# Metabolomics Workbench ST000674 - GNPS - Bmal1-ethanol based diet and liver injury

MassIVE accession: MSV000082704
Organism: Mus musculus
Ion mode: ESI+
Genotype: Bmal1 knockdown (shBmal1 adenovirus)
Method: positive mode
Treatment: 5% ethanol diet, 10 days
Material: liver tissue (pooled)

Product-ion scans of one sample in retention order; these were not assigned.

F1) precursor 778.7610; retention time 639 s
778.7614 27
761.7347 100
743.6068 3
255.2275 5
239.2354 13
116.1430 3

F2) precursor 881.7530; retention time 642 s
864.8016 4
608.5587 83
607.5555 92
606.5532 46
605.5506 9
582.5426 53
581.5399 69
580.5308 100
579.5253 93
578.5217 42
577.5179 12
553.5117 3

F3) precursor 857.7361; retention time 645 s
857.7323 100
593.4562 2
591.4390 14
443.3872 10
441.3719 30
429.3721 4
427.3573 1
415.3565 2
219.1384 1
205.1227 1
189.0907 1
179.1069 4
177.0911 1
175.0752 2
165.0913 18
151.0750 1

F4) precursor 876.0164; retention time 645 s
858.7472 41
840.7430 3
760.5730 2
604.5350 22
603.5307 12
602.5209 84
601.5178 40
578.5200 67
577.5180 38
576.5046 100
575.4998 51
263.2370 3

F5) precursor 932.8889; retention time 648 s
915.8249 25
897.8139 3
659.5859 4
658.5818 3
635.5864 23
634.5849 20
633.5693 100
632.5657 91
631.5593 57
630.5513 25
629.5482 7
607.5547 14
606.5519 15
605.5387 68
604.5352 67
603.5296 37
602.5204 13
601.5161 4

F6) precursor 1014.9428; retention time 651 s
1014.9396 100
997.8784 2
979.8378 1
935.7902 1
654.5227 1
631.5886 1
603.5331 3
102.1283 20
88.1133 3
60.0855 1

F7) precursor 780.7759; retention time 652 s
780.7763 18
763.7501 100
721.4620 4
525.5154 5
257.2449 5
255.2336 3
239.2378 6
237.2189 2
184.0724 2

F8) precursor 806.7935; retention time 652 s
806.7938 32
789.7659 100
519.4718 6
267.2679 7
255.2291 3
239.2354 2
184.0729 32

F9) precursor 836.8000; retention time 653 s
836.7961 54
819.7739 13
591.5679 4
577.5148 14
565.5534 3
563.5366 100
551.5021 8
549.4805 3
537.5210 40

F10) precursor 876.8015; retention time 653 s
876.7935 82
859.7677 9
605.5406 4
603.5295 82
602.5198 6
579.5242 9
578.5218 6
577.5140 100
576.5036 8
575.5001 8
265.2522 4

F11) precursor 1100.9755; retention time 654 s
1100.9730 100
1083.9425 9
855.7537 3
855.7295 4
829.7103 4
827.7108 36
803.7148 6
801.6876 18
604.5303 2
603.5374 9
601.5320 2
601.5022 2
577.5153 18
575.5015 15
571.4652 2
549.4899 3
547.4760 3
545.4584 2

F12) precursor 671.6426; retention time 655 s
671.6452 42
372.3607 53
371.3578 100
370.3550 74
369.3520 23
258.2220 2
244.2161 5
234.2338 4
230.2019 3
216.1841 3
176.1541 2
163.1422 2
162.1353 4
161.1310 4
148.1196 3
147.1173 2
136.1220 3
135.1169 4

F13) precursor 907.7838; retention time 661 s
890.8256 2
634.5839 21
633.5803 11
608.5677 58
607.5647 33
606.5528 100
605.5494 60
580.5353 4
579.5300 3
578.5226 16
577.5178 8

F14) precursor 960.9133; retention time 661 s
943.8572 24
663.6181 25
662.6144 22
661.6035 100
660.5997 79
659.5917 37
658.5834 12
635.5879 9
634.5845 8
633.5726 49
632.5693 41
631.5623 26
630.5486 12
605.5408 37
604.5383 38
603.5290 28
602.5222 17
102.1287 11

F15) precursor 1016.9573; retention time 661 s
1016.9496 100
999.8402 1
957.7587 1
934.7847 1
695.6206 1
671.6462 1
669.6062 1
667.6017 2
662.6072 1
661.6022 1
660.5869 1
605.5308 1
604.5342 1
603.5373 3
132.1385 1
130.1610 1
102.1283 23
88.1136 2

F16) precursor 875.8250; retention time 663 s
872.9832 2
858.7608 23
840.7495 4
604.5362 30
603.5333 13
602.5208 94
601.5178 50
578.5200 76
577.5172 46
576.5050 100
575.5017 63
265.2524 2
263.2364 3

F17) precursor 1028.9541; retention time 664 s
1028.9495 100
1011.8873 1
1011.8389 2
1011.7839 1
874.8019 1
683.6049 1
683.5829 1
681.5676 1
679.5754 1
629.5566 1
627.5316 3
603.5295 7
577.5135 1
575.4991 1
341.3082 1
116.1437 2
100.1149 1
88.1138 13

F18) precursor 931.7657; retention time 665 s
914.8171 11
634.5822 6
633.5767 4
632.5687 100
631.5640 51
630.5507 11
629.5487 4
606.5499 5
605.5414 3
604.5366 57
603.5314 31
602.5220 4

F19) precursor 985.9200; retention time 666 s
968.8726 83
950.8599 13
688.6309 100
687.6288 46
686.6150 94
685.6086 42
684.6009 30
662.6155 23
660.5995 14
658.5853 14
656.5706 23
634.5821 31
633.5793 17
628.5357 14
602.5211 30
601.5189 20
600.5052 37
599.5005 25

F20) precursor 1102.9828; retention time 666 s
1102.9917 100
1085.9651 5
857.7695 2
829.7281 21
805.7225 2
803.7111 12
801.6838 2
606.5562 1
605.5457 3
603.5299 9
578.5213 1
577.5168 27
575.5042 5
573.4831 2
551.4954 3
549.4874 4
547.4718 4
521.4571 2

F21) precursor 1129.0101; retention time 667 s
1129.0077 100
1111.9795 8
857.7533 4
855.7402 42
831.7432 7
829.7253 21
827.7109 3
605.5504 1
603.5307 9
601.5172 4
599.5043 2
577.5168 21
575.5022 20
573.4852 4
551.4987 1
549.4879 1
547.4701 1

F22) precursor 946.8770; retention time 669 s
946.8691 100
929.7583 3
673.6086 5
649.6077 5
649.5175 4
647.5961 22
647.4999 4
645.5775 3
633.5863 1
631.5629 3
619.5624 3
617.5503 2
603.5341 11
601.5178 18
599.5026 1
577.5236 1
575.5041 4
88.1141 20

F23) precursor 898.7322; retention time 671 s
881.7555 47
863.7487 5
627.5356 3
625.5151 19
603.5316 20
601.5172 100
599.5021 83
577.5170 39
575.5011 12
551.4997 2
339.2881 5
313.2735 2
287.2357 4
269.2243 2
263.2364 2

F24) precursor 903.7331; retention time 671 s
886.7914 11
630.5530 5
606.5502 12
605.5471 7
604.5347 100
603.5317 72
602.5206 13
601.5176 7
578.5217 3
265.2519 3

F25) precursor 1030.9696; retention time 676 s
1030.9661 100
1013.8511 2
935.5264 1
907.7612 1
757.6904 1
733.6102 1
731.5953 1
709.5920 1
683.5833 1
679.5854 1
631.5686 1
605.5410 1
603.5368 2
601.5404 1
577.5218 2
575.4987 1
116.1433 1
88.1133 13

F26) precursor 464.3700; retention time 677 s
464.3727 100
447.1159 13
431.1012 12
431.0845 18
405.3814 28
381.1853 4
343.0146 15
116.1429 2
88.1165 7
74.0990 85

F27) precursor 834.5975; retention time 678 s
834.5969 100
817.7986 2
761.5948 2
575.5098 2
563.5671 2
561.5600 46
561.4862 1
537.4814 2
535.5441 51
535.4766 2
533.5244 5
505.4963 1
265.2541 1
257.2472 1
184.0730 15

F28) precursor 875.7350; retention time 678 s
858.7621 21
840.7469 3
604.5369 27
603.5334 12
602.5217 93
601.5183 49
578.5211 75
577.5178 44
576.5059 100
575.5029 60
265.2527 2
263.2370 3

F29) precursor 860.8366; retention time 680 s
860.8379 100
843.8184 5
759.5739 3
603.5298 2
601.5187 10
589.5906 4
589.5196 3
587.5721 7
587.5024 4
578.5191 2
575.5026 5
563.5759 13
563.5046 9
561.5599 92
561.4886 7
559.5400 3

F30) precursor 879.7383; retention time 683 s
862.7878 5
606.5510 100
605.5453 58
604.5374 18
603.5303 4
597.4877 3
580.5331 93
579.5286 84
578.5223 93
577.5171 44

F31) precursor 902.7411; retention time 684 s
885.7864 15
629.5487 8
605.5440 22
604.5425 4
603.5307 100
602.5218 9
601.5173 22
577.5173 5
575.5024 3
339.2899 3
265.2527 4

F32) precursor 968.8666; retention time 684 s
968.8616 100
951.8716 6
951.8045 3
933.7825 1
883.7659 1
695.5048 1
683.5921 1
669.6149 6
655.5683 1
647.6334 16
625.5200 2
623.5018 3
621.6175 2
577.5193 1
481.3955 1
287.2410 1
88.1136 6
59.0640 1

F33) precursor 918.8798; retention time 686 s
901.8500 11
647.6334 5
645.6141 27
631.5645 6
621.6149 43
619.5949 100
618.5526 5
617.5736 18
605.5448 7
604.5384 2
603.5319 26
593.5837 2
591.5328 7
577.5160 3
575.4999 6
88.1132 6
59.0636 6

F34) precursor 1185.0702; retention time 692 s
1185.0695 100
1168.0505 6
911.8104 5
887.8013 2
885.7887 38
883.7727 18
857.7581 2
631.5624 4
629.5486 1
605.5479 17
604.5342 1
603.5325 26
601.5201 5
577.5190 2
575.5033 1

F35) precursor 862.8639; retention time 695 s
845.8102 2
845.7568 4
761.5834 10
603.5330 49
591.5328 7
589.5893 43
589.5166 23
577.5170 30
575.5032 16
565.5201 12
563.5728 76
563.5030 100
561.5601 28
561.4903 2
519.5132 5
505.4976 4
265.2524 3

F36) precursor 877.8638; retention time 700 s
874.9762 2
860.7766 10
606.5535 2
604.5366 84
603.5333 52
580.5346 4
579.5322 3
578.5203 100
577.5172 74
576.5056 7
575.5030 4
265.2528 4

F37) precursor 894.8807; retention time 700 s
877.8805 2
877.8517 8
877.7344 2
807.5693 9
649.6450 5
621.6165 100
607.5540 6
606.5522 3
604.5426 3
595.5547 6
594.5530 4
593.5798 34
592.5401 3
579.5327 11
578.5201 5
577.5189 4
551.5009 8
549.4902 5

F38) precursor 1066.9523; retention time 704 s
1066.9524 100
1049.9236 45
925.7994 1
899.7838 3
873.7720 1
859.7512 1
793.6833 26
745.7045 1
669.5621 2
657.5582 1
643.5394 1
603.5124 4
537.4448 9
444.3733 2
405.3505 1
401.3213 1
347.2724 2
177.1634 13

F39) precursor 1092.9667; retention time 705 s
1092.9722 100
1075.9412 27
925.8023 2
899.7830 1
819.6990 8
797.7354 2
795.7191 1
793.6862 10
771.7219 4
643.5433 1
629.5291 1
625.5195 1
603.5161 1
597.4884 1
537.4453 5
444.3746 3
347.2742 1
177.1635 7

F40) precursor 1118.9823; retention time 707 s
1118.9923 100
1101.9572 17
951.8167 1
845.7979 1
821.7316 3
819.7010 11
817.6846 1
797.7344 9
771.7205 1
695.5673 1
629.5239 1
623.5075 2
537.4448 4
444.3756 3
418.3601 1
401.3221 1
269.2224 1
177.1641 4

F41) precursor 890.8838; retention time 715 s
873.8220 6
808.5870 2
789.6185 2
617.6147 12
617.5547 14
605.5470 5
603.5328 47
593.5823 9
591.6033 34
591.5332 100
590.5213 4
589.5894 17
589.5210 4
577.5172 11
575.5024 2
561.5597 5
519.5112 3
505.4975 3

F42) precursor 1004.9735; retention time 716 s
987.9446 3
987.8292 4
969.9544 5
759.7238 4
731.6862 60
717.6733 6
705.6736 100
704.6639 3
703.6577 63
689.6433 3
605.5480 57
603.5257 3
591.5359 7
577.5175 48
88.1128 5

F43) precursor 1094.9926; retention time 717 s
1094.9926 100
1077.9589 31
953.8248 1
941.8286 1
927.8132 3
901.7991 1
821.7155 5
799.7500 5
797.7369 10
795.7195 4
793.6838 5
771.7234 1
631.5410 1
603.5140 1
599.5016 7
537.4448 3
405.3507 1
177.1637 7

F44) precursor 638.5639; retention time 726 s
638.5703 57
621.5374 8
621.3078 12
603.5326 95
341.3016 5
340.2886 3
339.2883 100
337.2760 2
265.2557 2

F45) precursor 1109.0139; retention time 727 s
1109.0114 100
1091.9906 8
1073.9747 1
813.7594 6
811.7500 17
809.7341 4
785.7357 2
627.5329 1
599.5012 11

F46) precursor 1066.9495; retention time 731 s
1066.9486 100
1049.9233 30
793.6837 49
669.5558 4
657.5587 3
643.5435 1
603.5124 6
537.4445 10
413.3183 1
405.3521 1
401.3210 1
365.3210 2
347.2726 3
321.2573 5
269.2268 2
177.1635 15
137.1320 1
121.1014 1

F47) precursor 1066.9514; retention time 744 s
1066.9481 100
1049.9233 24
899.7832 3
793.6837 23
669.5613 1
657.5577 2
655.5465 1
643.5459 1
617.5287 1
603.5130 9
537.4452 9
405.3506 2
401.3185 1
387.3033 1
361.2891 1
347.2726 3
269.2253 2
177.1637 8

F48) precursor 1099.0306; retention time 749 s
1099.0287 100
1082.0054 5
827.7820 4
825.7662 5
801.7672 5
799.7489 39
797.7351 1
603.5320 25
575.5016 6

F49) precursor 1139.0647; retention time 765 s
1139.0649 100
1122.0410 6
1104.0281 1
841.8004 18
839.7844 21
813.7684 1
811.7546 1
629.5486 2
601.5187 17

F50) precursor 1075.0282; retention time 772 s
1075.0349 100
1058.0035 1
1057.8873 1
1027.8367 1
997.7927 1
829.8076 1
801.7683 27
775.7501 11
773.7358 4
605.5453 3
579.5334 2
577.5195 8
551.5018 8
523.4763 1

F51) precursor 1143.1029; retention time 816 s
1143.0936 100
1126.0706 2
869.8239 12
855.8132 1
843.8124 21
842.8026 1
841.7971 12
815.7756 1
633.5789 1
605.5474 10
603.5307 1
591.5340 1
577.5164 7

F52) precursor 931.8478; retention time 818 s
931.8441 100
914.8234 3
649.5106 2
632.5687 29
631.5652 15
630.5532 3
629.5496 2
606.5525 2
604.5371 16
603.5336 9

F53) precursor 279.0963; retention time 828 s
279.0930 76
219.0903 16
219.0537 19
219.0177 3
218.9352 2
205.0866 5
201.0457 30
173.0510 3
159.0328 59
158.9965 45
158.0117 3
149.0235 49
121.0291 2
98.9765 100
88.1133 5
54.9891 2

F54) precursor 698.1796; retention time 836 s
698.1790 48
656.1696 6
638.1561 100
594.1695 17
521.1393 10
498.1496 2

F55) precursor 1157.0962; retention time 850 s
1157.1080 100
1140.0800 1
883.8453 4
859.8434 1
857.8303 28
856.8175 3
855.8149 3
605.5466 2
604.5386 2
603.5335 10
577.5181 3
575.5035 1

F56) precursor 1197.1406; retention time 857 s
1197.1421 100
1180.1189 2
897.8607 34
869.8298 1
631.5629 1
603.5328 15

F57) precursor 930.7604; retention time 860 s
930.7548 100
913.8209 4
633.5780 3
632.5699 1
631.5644 42
630.5524 3
629.5474 4
605.5469 3
604.5336 1
603.5335 23
602.5186 1
601.5170 2

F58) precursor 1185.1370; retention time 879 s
1185.1442 100
1168.1191 1
911.8780 15
885.8574 21
884.8543 1
883.8466 6
605.5503 6
603.5356 1
577.5188 11

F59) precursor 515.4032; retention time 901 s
455.2241 100
455.1513 8
455.1031 8
437.2078 70
414.2823 12
414.2699 14
413.2567 22
329.2129 80
161.0243 4
143.0168 68
125.1092 5
116.1459 4
115.0213 10
102.1286 3
88.1135 22
59.0647 3
55.0239 3
55.0194 4

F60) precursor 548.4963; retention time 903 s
548.5035 96
531.4731 15
489.2550 2
475.4138 100
419.3517 91
219.1732 3
205.1220 4
167.0700 21
163.1112 7
149.0589 43
107.0496 19
102.1280 2
88.1131 4

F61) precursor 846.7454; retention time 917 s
846.7504 100
829.7252 5
811.7133 1
788.6094 5
759.5699 9
758.5689 1
661.6109 1
603.5334 2
601.5160 10
577.5181 2
575.5015 27
573.4864 15
549.4854 17
547.4719 15
263.2367 1
184.0726 2

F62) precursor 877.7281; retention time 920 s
877.7158 20
860.7795 4
604.5372 59
603.5342 28
578.5212 100
577.5170 54
576.5048 3

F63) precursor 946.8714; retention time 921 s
946.8703 100
929.7581 3
929.7239 2
649.5280 2
649.5035 2
647.4988 4
625.5220 2
625.5004 1
623.5050 1
623.4842 1
603.5365 1
601.5193 16
599.5038 2
339.2862 1
311.2358 1
149.1295 1
88.1135 12
59.0631 1

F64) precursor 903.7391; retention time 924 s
903.7367 19
886.7910 5
606.5508 5
605.5488 3
604.5361 100
603.5330 48
602.5208 5
601.5177 3

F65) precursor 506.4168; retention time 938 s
506.4191 42
116.1439 100
102.1299 2
88.1132 30
74.0980 2

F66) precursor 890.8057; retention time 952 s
890.8049 100
873.7747 2
855.7402 1
832.5842 6
830.5043 1
808.5789 9
805.5546 4
789.6276 1
773.5142 1
749.5029 2
617.5420 4
603.5349 12
591.5327 22
590.5219 1
589.5268 2
577.5195 3
575.4978 1
59.0634 1

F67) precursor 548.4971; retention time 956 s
548.5021 95
531.4744 14
475.4144 100
419.3520 91
219.1752 3
205.1233 3
167.0705 22
163.1116 5
149.0606 43
107.0498 19
102.1293 2
88.1134 4

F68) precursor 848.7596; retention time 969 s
848.7664 100
831.7432 2
761.5862 6
760.5786 1
603.5348 8
577.5181 20
575.5018 36
551.5015 7
549.4856 29
184.0734 1

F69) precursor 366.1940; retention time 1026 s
366.1970 39
331.9510 2
279.0934 100
263.0189 2
201.0447 13
102.1261 2
88.1132 47

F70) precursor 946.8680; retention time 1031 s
946.8710 100
929.7564 3
911.7491 1
782.5621 1
673.5305 1
649.5168 3
647.5041 3
625.5137 2
623.4965 1
603.5343 1
601.5167 17
599.5026 1
339.2833 1
311.2366 1
88.1134 11
59.0642 1

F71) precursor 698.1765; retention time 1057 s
698.1774 55
656.1681 8
638.1568 100
594.1666 19
521.1378 13

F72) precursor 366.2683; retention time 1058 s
331.2554 5
324.1923 2
279.0929 100
263.0166 3
223.1068 3
201.0470 13
88.1135 58

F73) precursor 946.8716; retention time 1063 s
946.8725 100
929.7534 2
782.5596 1
649.5179 1
647.5073 2
625.5212 1
601.5190 7
599.4958 1
88.1133 12
59.0639 1

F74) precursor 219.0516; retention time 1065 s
219.0532 3
200.9268 5
159.0330 32
158.9962 18
98.9767 100
54.9890 7
